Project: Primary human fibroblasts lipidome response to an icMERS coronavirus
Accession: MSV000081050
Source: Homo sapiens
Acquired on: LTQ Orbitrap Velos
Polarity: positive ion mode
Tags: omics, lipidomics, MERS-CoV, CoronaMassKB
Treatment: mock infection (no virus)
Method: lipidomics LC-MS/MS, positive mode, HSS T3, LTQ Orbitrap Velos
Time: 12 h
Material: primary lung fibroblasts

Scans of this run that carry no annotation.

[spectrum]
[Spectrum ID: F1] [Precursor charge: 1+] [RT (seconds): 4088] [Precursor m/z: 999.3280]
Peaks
    221.084, 100
    149.045, 78
    225.043, 75
    223.081, 56
    222.085, 51
    227.040, 48
    239.095, 39
    226.043, 37
    299.062, 30
    283.049, 29
    281.051, 27
    301.059, 24
    151.042, 23
    282.051, 21
    241.092, 19
    240.095, 19
    300.062, 18
    207.032, 18
    150.044, 16
    224.082, 15
    147.066, 14
    167.056, 13
    295.103, 11
    302.060, 11
    284.049, 11
    297.101, 11
    296.104, 10
    228.040, 10
    209.029, 9
    357.069, 8
    242.092, 6
    358.065, 5
    355.067, 5
    356.071, 5

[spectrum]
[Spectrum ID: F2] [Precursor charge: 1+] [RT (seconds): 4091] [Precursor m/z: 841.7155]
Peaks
    183.982, 100
    823.843, 33
    782.689, 12
    781.757, 5

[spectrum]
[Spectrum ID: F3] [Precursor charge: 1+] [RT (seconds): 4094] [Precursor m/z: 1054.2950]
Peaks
    355.068, 100
    356.091, 49
    429.096, 46
    281.052, 41
    503.156, 31
    430.138, 25
    504.188, 21
    282.077, 17
    266.987, 15
    341.034, 14
    299.104, 13
    1037.085, 11
    415.104, 11
    268.886, 11
    342.020, 8
    285.053, 7
    1019.928, 7
    250.979, 7
    324.991, 6
    221.092, 6
    1038.428, 6
    416.070, 6
    1037.720, 6
    327.067, 5
    265.066, 5

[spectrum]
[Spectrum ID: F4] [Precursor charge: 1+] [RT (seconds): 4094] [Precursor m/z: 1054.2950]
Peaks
    355.070, 100
    221.084, 79
    281.051, 68
    299.062, 65
    149.045, 56
    359.029, 54
    341.018, 46
    225.043, 46
    285.009, 40
    415.037, 36
    239.095, 30
    400.985, 17
    344.977, 15
    429.087, 11
    167.056, 11
    207.033, 10
    266.998, 10
    326.967, 8
    147.066, 8
    418.993, 6
    475.002, 5
    295.103, 4

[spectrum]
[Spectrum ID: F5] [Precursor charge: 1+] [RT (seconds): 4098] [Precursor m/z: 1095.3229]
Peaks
    1078.243, 100
    1077.256, 65
    490.528, 53
    1060.059, 49
    1019.471, 41
    1035.205, 35
    1033.303, 30
    1036.002, 24
    856.765, 22
    534.579, 21
    852.833, 21
    982.288, 21
    239.174, 20
    1022.345, 19
    823.835, 19
    548.116, 17
    532.495, 17
    713.769, 17
    1015.937, 17
    766.600, 17
    1010.945, 16
    641.759, 16
    593.582, 16
    1034.434, 16
    1048.472, 16
    492.548, 15
    837.856, 15
    962.396, 14
    468.379, 14
    993.239, 13
    612.608, 13
    757.012, 13
    487.729, 13
    773.747, 13
    947.044, 12
    952.194, 12

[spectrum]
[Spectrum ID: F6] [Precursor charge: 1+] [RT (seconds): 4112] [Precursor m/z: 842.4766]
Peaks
    183.993, 100
    825.896, 27
    826.797, 22
    824.884, 21
    576.603, 15
    522.518, 12
    184.952, 12
    521.531, 10
    783.741, 10
    572.660, 7
    784.660, 5
    495.559, 5
    785.762, 5
    598.307, 5
    548.631, 4
    782.724, 4

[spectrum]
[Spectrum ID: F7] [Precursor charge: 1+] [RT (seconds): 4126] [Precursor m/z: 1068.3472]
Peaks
    221.084, 100
    225.043, 81
    149.045, 60
    239.095, 38
    299.061, 35
    281.051, 34
    222.085, 21
    226.043, 17
    295.103, 16
    207.032, 16
    300.062, 13
    282.052, 12
    167.055, 10
    240.095, 10
    355.070, 9
    147.066, 8
    209.011, 7
    150.044, 6
    356.071, 6
    296.102, 5

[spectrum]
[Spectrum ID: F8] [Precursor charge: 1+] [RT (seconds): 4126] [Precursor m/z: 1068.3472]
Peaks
    221.084, 100
    225.043, 81
    149.045, 51
    281.051, 40
    239.095, 39
    299.062, 38
    295.103, 18
    207.032, 15
    355.070, 13
    147.066, 8
    167.055, 8
    209.011, 6
    369.122, 6
    285.009, 5

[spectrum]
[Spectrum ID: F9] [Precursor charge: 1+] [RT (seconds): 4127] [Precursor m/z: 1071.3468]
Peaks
    221.084, 100
    225.043, 94
    149.045, 68
    239.095, 43
    222.085, 38
    299.062, 34
    281.051, 32
    226.043, 32
    227.039, 25
    223.081, 20
    240.096, 16
    207.032, 16
    300.062, 15
    282.051, 15
    295.103, 14
    147.066, 12
    283.048, 10
    167.055, 10
    150.044, 10
    241.092, 10
    301.058, 9
    296.105, 8
    151.041, 7
    355.071, 6
    208.034, 6
    357.069, 5
    297.103, 5
    369.122, 5
    224.082, 4
    209.012, 4

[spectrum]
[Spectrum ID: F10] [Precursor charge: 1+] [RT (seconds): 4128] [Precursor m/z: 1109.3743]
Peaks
    1092.254, 100
    837.927, 76
    916.907, 44
    1093.065, 35
    1021.822, 34
    505.551, 30
    694.803, 25
    750.865, 24
    689.777, 23
    1007.861, 20
    1059.834, 19
    641.705, 18
    490.492, 18
    838.741, 18
    966.855, 17
    1094.133, 16
    408.399, 16
    858.582, 16
    779.931, 16
    778.778, 16
    758.034, 15
    1048.226, 12
    1050.207, 11
    1079.089, 11
    1066.604, 11
    939.348, 11
    474.500, 11
    1052.247, 9
    587.175, 9
    624.712, 9
    1051.565, 9
    840.851, 8
    882.903, 8
    520.160, 8
    606.634, 7
    1034.177, 7

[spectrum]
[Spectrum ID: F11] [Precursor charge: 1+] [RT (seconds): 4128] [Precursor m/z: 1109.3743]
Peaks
    1050.162, 100
    1021.675, 83
    1092.205, 79
    1091.036, 75
    837.797, 62
    991.412, 50
    507.473, 41
    748.714, 39
    504.653, 36
    841.943, 26
    977.127, 25
    772.643, 25
    462.267, 24
    1092.899, 23
    1052.894, 22
    771.564, 21
    950.036, 20
    995.130, 20
    779.891, 19
    784.891, 19
    1065.909, 19
    925.299, 18
    801.853, 18
    1035.913, 18
    555.138, 16
    661.974, 16
    1035.174, 16
    822.719, 16
    1064.431, 16
    778.698, 15
    1015.983, 15
    479.338, 14
    545.581, 14
    696.628, 14
    605.773, 13
    720.795, 12

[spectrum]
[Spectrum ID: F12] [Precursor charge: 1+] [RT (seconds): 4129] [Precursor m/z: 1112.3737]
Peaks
    1094.187, 100
    1052.223, 87
    1078.095, 50
    840.203, 46
    473.336, 35
    1053.777, 35
    450.525, 33
    1077.099, 32
    614.671, 32
    1095.359, 31
    1024.002, 30
    1034.300, 29
    986.826, 28
    859.817, 28
    802.814, 28
    987.958, 25
    795.699, 24
    504.497, 24
    1049.918, 24
    486.440, 22
    1007.081, 21
    1059.221, 21
    1037.930, 20
    826.914, 20
    1082.807, 19
    376.309, 19
    527.738, 19
    506.620, 19
    501.540, 19
    972.598, 17
    1000.675, 16
    704.126, 16
    1014.340, 15
    964.552, 14
    771.213, 14
    361.421, 14

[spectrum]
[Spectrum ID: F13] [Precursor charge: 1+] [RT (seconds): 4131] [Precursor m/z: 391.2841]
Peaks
    148.993, 100
    279.180, 84
    113.097, 24
    166.988, 22
    261.075, 13
    71.064, 11

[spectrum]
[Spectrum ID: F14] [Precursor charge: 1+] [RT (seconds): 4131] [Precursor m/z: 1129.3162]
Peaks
    221.084, 100
    149.045, 91
    355.070, 86
    225.043, 74
    281.051, 74
    299.062, 71
    359.029, 67
    341.017, 61
    285.009, 44
    239.095, 38
    356.070, 32
    342.018, 28
    357.067, 28
    282.051, 23
    300.062, 22
    415.037, 21
    400.985, 21
    360.027, 21
    361.026, 20
    343.015, 16
    222.085, 16
    167.055, 15
    266.998, 15
    283.049, 14
    344.975, 14
    429.089, 14
    147.065, 12
    226.042, 12
    223.081, 12
    207.031, 12
    301.059, 12
    416.035, 11
    286.011, 10
    402.981, 10
    227.038, 9
    267.998, 8

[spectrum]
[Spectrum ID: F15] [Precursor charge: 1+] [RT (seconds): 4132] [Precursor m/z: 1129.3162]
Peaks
    221.084, 100
    355.070, 86
    149.045, 77
    359.028, 70
    225.043, 70
    299.062, 70
    281.051, 67
    341.018, 58
    239.095, 41
    285.010, 41
    356.070, 39
    360.029, 26
    342.018, 26
    415.037, 26
    282.051, 21
    222.085, 19
    400.984, 19
    267.000, 18
    300.063, 17
    429.089, 16
    344.977, 16
    416.037, 13
    226.044, 13
    167.055, 13
    286.010, 12
    207.033, 12
    147.066, 11
    326.965, 9
    430.089, 8
    240.095, 8
    401.985, 7
    418.995, 6
    150.043, 6
    419.995, 4
    324.984, 4
    209.011, 4

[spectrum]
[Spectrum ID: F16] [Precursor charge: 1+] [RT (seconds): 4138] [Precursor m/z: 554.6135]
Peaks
    554.614, 100
    297.335, 41
    296.332, 31
    535.601, 24
    536.605, 6
    298.338, 4
    301.329, 4
    300.326, 4

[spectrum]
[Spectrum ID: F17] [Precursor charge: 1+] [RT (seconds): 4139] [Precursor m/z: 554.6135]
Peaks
    535.770, 100
    536.711, 15

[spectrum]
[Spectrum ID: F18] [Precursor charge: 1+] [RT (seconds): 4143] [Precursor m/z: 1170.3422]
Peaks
    546.417, 100
    919.680, 91
    1154.197, 77
    837.754, 69
    1153.113, 64
    1082.975, 60
    1111.269, 43
    1129.703, 36
    610.937, 29
    543.377, 29
    392.422, 29
    1088.338, 26
    1155.398, 25
    1140.002, 24
    1108.443, 21
    547.580, 20
    516.440, 19
    1133.307, 18
    1020.237, 17
    681.599, 17
    1027.291, 17
    558.635, 17
    1017.556, 16
    966.985, 16
    722.204, 16
    1065.250, 15
    567.458, 15
    902.971, 14
    678.394, 14
    920.732, 13
    839.858, 13
    604.856, 12
    545.438, 12
    533.925, 11
    939.196, 11
    557.553, 11

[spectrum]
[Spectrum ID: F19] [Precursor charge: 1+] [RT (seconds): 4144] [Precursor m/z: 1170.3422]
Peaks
    1152.333, 100
    593.627, 60
    1019.560, 52
    1058.146, 51
    1110.661, 48
    1153.126, 41
    836.926, 40
    1127.430, 37
    586.626, 35
    994.002, 33
    957.676, 33
    542.434, 29
    687.938, 26
    582.621, 24
    448.544, 23
    1004.190, 22
    543.683, 21
    532.637, 21
    1067.550, 20
    823.883, 19
    446.404, 19
    914.948, 19
    534.329, 17
    603.840, 17
    646.843, 17
    565.540, 16
    1104.485, 16
    552.939, 16
    609.697, 14
    390.146, 14
    1073.149, 13
    546.555, 13
    536.554, 12
    478.439, 12
    1098.052, 12
    1101.583, 12

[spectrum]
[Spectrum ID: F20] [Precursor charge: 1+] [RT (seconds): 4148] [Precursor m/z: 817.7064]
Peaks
    184.069, 100
    799.825, 30
    185.057, 21
    186.036, 8

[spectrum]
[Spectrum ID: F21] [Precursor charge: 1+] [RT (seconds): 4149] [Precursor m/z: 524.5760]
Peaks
    506.679, 100
    507.668, 30
    268.334, 30

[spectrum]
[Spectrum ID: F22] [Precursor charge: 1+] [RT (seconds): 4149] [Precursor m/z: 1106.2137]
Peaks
    553.611, 100
    552.609, 62
    554.614, 43
    296.332, 7
    297.335, 5
    555.616, 5

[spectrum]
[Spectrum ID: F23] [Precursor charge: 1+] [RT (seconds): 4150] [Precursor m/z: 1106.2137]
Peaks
    553.719, 100
    552.993, 89
    554.565, 29

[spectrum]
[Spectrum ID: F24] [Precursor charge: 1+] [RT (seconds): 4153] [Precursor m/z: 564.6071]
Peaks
    547.597, 100
    546.779, 51
    529.606, 7
    282.263, 7
    505.413, 7
    504.420, 6
    281.341, 5
    545.848, 5
    308.287, 5
    327.397, 4

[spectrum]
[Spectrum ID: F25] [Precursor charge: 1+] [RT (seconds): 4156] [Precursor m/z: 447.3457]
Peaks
    289.103, 100
    141.013, 81
    307.141, 34
    85.040, 22
    99.041, 22
    148.927, 9

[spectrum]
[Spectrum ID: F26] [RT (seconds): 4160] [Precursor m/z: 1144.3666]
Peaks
    369.140, 100
    295.067, 83
    281.024, 59
    370.136, 49
    371.130, 40
    296.078, 20
    299.057, 18
    283.084, 15
    297.133, 14
    282.029, 14
    264.985, 13
    1126.287, 10
    592.964, 10
    248.984, 10
    1127.343, 7
    355.152, 6
    266.999, 5
    300.022, 5
    251.041, 4
    891.783, 4

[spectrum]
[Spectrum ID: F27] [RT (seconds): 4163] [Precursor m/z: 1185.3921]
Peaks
    1167.158, 100
    837.879, 53
    726.842, 47
    1125.363, 42
    1168.139, 41
    1156.982, 39
    548.496, 32
    1127.529, 27
    576.689, 27
    574.550, 26
    833.630, 23
    925.019, 22
    832.415, 22
    899.040, 22
    1027.892, 20
    1155.870, 20
    682.799, 19
    604.506, 18
    732.445, 18
    582.487, 17
    1149.380, 16
    638.527, 16
    1085.345, 15
    580.564, 15
    987.096, 15
    760.620, 14
    558.674, 14
    903.579, 14
    631.078, 14
    1112.622, 14
    577.515, 14
    560.394, 13
    1011.107, 13
    357.358, 12
    938.074, 12
    1052.279, 10

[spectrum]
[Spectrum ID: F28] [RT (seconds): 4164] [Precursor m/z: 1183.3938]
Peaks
    1165.123, 100
    1166.149, 56
    930.624, 21
    1021.649, 19
    572.697, 17
    371.180, 16
    548.608, 16
    1095.179, 15
    1122.915, 15
    578.675, 15
    1127.382, 14
    1123.645, 14
    1098.209, 14
    929.468, 14
    655.620, 13
    1118.612, 12
    1037.562, 12
    836.183, 12
    585.940, 12
    1093.388, 11
    544.812, 11
    806.024, 10
    807.790, 10
    556.438, 10
    1066.372, 10
    926.875, 10
    546.799, 9
    629.932, 9
    695.388, 7
    857.398, 7
    1083.813, 7
    931.822, 7
    1140.925, 7
    868.969, 7
    1106.095, 7
    622.449, 6

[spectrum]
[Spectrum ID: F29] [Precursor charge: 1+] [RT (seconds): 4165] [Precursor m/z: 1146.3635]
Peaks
    594.756, 100
    369.049, 61
    552.647, 51
    370.182, 43
    280.966, 37
    296.190, 37
    371.177, 31
    295.048, 27
    297.118, 24
    1128.198, 21
    282.071, 20
    372.173, 18
    300.153, 17
    593.808, 15
    299.121, 13
    283.038, 11
    546.387, 10
    569.859, 9
    1086.488, 9
    1105.211, 9
    518.452, 8
    534.506, 7
    873.745, 7
    298.031, 7
    357.142, 7
    843.629, 6
    310.243, 6
    248.982, 5
    301.161, 5
    590.661, 5
    314.212, 5
    373.215, 5
    905.786, 5
    585.688, 5
    796.625, 5
    249.928, 4

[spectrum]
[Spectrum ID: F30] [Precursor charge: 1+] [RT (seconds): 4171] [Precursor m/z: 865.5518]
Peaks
    491.558, 100
    473.556, 72
    805.786, 28
    806.758, 16
    340.149, 14
    848.698, 6
    847.959, 5

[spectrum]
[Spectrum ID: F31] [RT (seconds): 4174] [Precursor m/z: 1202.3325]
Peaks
    429.094, 100
    355.085, 87
    650.762, 48
    503.221, 46
    280.975, 41
    341.094, 31
    1184.135, 18
    325.067, 17
    299.086, 17
    415.204, 12
    359.056, 9
    267.004, 9
    1185.396, 8
    491.600, 8
    368.141, 8
    1141.887, 7
    400.975, 6
    552.758, 6
    285.016, 6
    1145.144, 5
    543.474, 5
    344.909, 5
    294.858, 5
    327.091, 4
    268.948, 4
    1008.144, 4
    799.293, 4
    1143.383, 4
    887.884, 4

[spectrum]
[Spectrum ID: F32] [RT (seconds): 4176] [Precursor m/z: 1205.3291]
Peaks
    1188.203, 100
    431.142, 100
    430.194, 55
    429.118, 53
    355.234, 52
    341.044, 49
    503.106, 47
    504.243, 44
    596.615, 43
    281.055, 43
    342.028, 40
    281.945, 34
    357.042, 32
    701.291, 32
    300.111, 31
    356.107, 31
    1005.083, 30
    552.720, 29
    1143.313, 28
    269.021, 28
    283.118, 28
    358.172, 28
    325.030, 28
    653.283, 27
    505.202, 27
    415.269, 26
    1161.235, 25
    602.662, 25
    1020.146, 23
    600.543, 22
    599.548, 21
    1175.010, 21
    947.998, 21
    915.013, 20
    1151.270, 20
    1145.704, 20

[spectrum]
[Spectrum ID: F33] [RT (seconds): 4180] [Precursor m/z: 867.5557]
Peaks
    184.073, 100
    185.077, 10
    782.569, 6
    264.268, 5
    341.999, 4
    340.007, 4

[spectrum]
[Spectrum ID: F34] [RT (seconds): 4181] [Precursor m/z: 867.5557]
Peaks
    849.962, 100
    782.761, 98
    493.670, 89
    809.710, 63
    492.595, 57
    807.770, 56
    475.687, 52
    473.567, 50
    848.928, 42
    610.871, 34
    611.818, 26
    613.723, 25
    584.878, 24
    184.061, 23
    340.035, 20
    553.833, 18
    612.865, 13
    341.157, 13
    831.992, 12
    808.617, 11
    823.958, 11
    262.221, 10
    375.255, 10
    570.620, 9
    811.682, 9
    723.061, 9
    504.524, 9
    334.386, 8
    681.729, 8
    342.129, 8
    850.865, 8
    838.975, 8
    753.994, 7
    185.213, 7
    596.914, 7
    566.827, 7

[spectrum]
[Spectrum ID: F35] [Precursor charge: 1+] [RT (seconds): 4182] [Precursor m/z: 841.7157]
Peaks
    184.017, 100
    823.826, 31
    783.817, 15
    782.850, 13
    781.921, 6

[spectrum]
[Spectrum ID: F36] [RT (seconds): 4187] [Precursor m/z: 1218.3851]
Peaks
    369.227, 100
    280.987, 72
    295.051, 67
    370.120, 58
    371.098, 42
    296.101, 32
    297.078, 24
    299.165, 20
    282.980, 14
    281.984, 14
    443.208, 11
    249.099, 10
    1200.303, 10
    265.015, 8
    445.291, 6
    300.113, 5
    265.944, 5
    665.742, 4

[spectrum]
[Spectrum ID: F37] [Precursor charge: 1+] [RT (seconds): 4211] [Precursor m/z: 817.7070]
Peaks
    184.024, 100
    799.871, 27
    184.998, 23
    186.071, 8

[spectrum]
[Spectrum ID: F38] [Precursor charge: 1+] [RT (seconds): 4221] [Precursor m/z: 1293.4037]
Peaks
    369.207, 100
    371.209, 76
    370.184, 72
    1041.756, 68
    296.053, 62
    1275.201, 46
    682.753, 45
    295.081, 39
    297.135, 39
    1233.464, 34
    642.773, 31
    299.053, 30
    1057.924, 27
    1181.111, 25
    1082.073, 24
    667.722, 24
    668.719, 23
    281.150, 23
    1079.535, 21
    694.764, 21
    1276.100, 21
    627.603, 20
    1190.546, 18
    655.480, 17
    745.580, 17
    907.506, 16
    1264.958, 16
    1044.082, 16
    1246.345, 15
    1239.431, 15
    1194.370, 14
    1257.456, 13
    1039.832, 13
    639.653, 13
    1231.957, 13
    519.069, 13

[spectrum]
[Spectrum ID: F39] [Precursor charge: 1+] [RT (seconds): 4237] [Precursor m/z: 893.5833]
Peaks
    184.073, 100
    340.006, 7
    185.077, 6
    95.085, 4

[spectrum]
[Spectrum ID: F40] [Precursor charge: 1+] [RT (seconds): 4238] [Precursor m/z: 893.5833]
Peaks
    519.724, 100
    876.122, 49
    808.772, 17
    636.665, 13
    833.925, 13
    875.042, 13
    637.562, 12
    834.914, 11
    877.085, 11
    524.851, 10
    600.698, 9
    340.163, 9
    609.576, 9
    588.822, 9
    565.792, 7
    586.688, 6
    518.709, 5
    570.820, 5
    635.694, 5
    624.822, 5
    184.084, 5
    329.312, 5
    858.891, 5
    445.692, 5
    835.763, 5
    711.832, 4
    790.206, 4
    807.103, 4
    653.749, 4
